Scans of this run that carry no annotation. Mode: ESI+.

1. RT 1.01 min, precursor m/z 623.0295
181.954[133], 243.978[133], 393.977[138], 413.978[213], 415.972[152], 475.990[161], 477.986[271], 540.005[346], 558.022[202], 623.028[999]

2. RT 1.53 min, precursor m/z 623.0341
351.967[325], 366.228[329], 413.972[382], 415.961[246], 455.986[394], 477.989[659], 540.004[719], 558.016[481], 559.028[557], 623.028[999]

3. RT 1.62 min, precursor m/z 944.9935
309.203[310], 462.106[322], 619.814[260], 701.885[248], 752.914[220], 828.392[220], 829.617[248], 917.352[316], 940.957[310], 944.991[999]

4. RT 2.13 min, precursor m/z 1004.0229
193.011[91], 309.203[109], 464.977[102], 503.002[107], 597.036[80], 620.943[116], 682.889[85], 943.991[999], 944.984[316], 945.029[261]

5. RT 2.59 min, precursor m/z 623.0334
290.013[225], 413.977[381], 457.983[257], 475.984[299], 477.989[378], 504.831[231], 540.000[908], 542.081[257], 558.017[254], 623.030[999]

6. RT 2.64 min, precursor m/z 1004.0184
160.194[128], 236.094[120], 310.204[118], 614.905[140], 624.699[159], 664.810[123], 728.211[137], 943.995[999], 944.997[180], 946.024[123]

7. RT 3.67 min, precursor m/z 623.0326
393.973[613], 395.970[407], 413.973[425], 415.974[425], 455.974[298], 469.347[315], 475.990[412], 477.994[569], 540.010[819], 623.035[999]

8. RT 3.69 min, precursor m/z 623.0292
222.977[229], 287.973[283], 373.229[229], 412.906[258], 413.998[344], 415.967[297], 442.910[258], 540.005[784], 558.010[465], 623.030[999]

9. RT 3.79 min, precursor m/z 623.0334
121.087[300], 270.782[296], 331.954[394], 393.965[373], 432.750[345], 478.001[296], 540.010[849], 541.005[321], 558.010[507], 623.031[999]

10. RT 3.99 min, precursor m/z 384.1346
141.058[140], 192.890[152], 211.083[276], 219.101[134], 221.026[144], 223.085[999], 226.039[142], 229.113[128], 313.209[209], 320.023[128]

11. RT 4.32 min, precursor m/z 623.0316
153.131[251], 331.949[270], 443.081[262], 461.888[289], 475.998[361], 477.988[300], 478.041[308], 540.003[779], 587.983[361], 623.031[999]

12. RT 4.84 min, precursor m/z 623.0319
310.011[403], 413.974[567], 434.944[414], 441.314[432], 455.982[500], 477.996[528], 478.986[443], 540.010[783], 541.025[556], 623.030[999]

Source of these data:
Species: Pseudomonas aeruginosa
Mass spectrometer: maXis
Treatment: no bicarbonate (control)
Strain: PACF09
Project: Bicarbonate and Pseudomonas 3D
Repository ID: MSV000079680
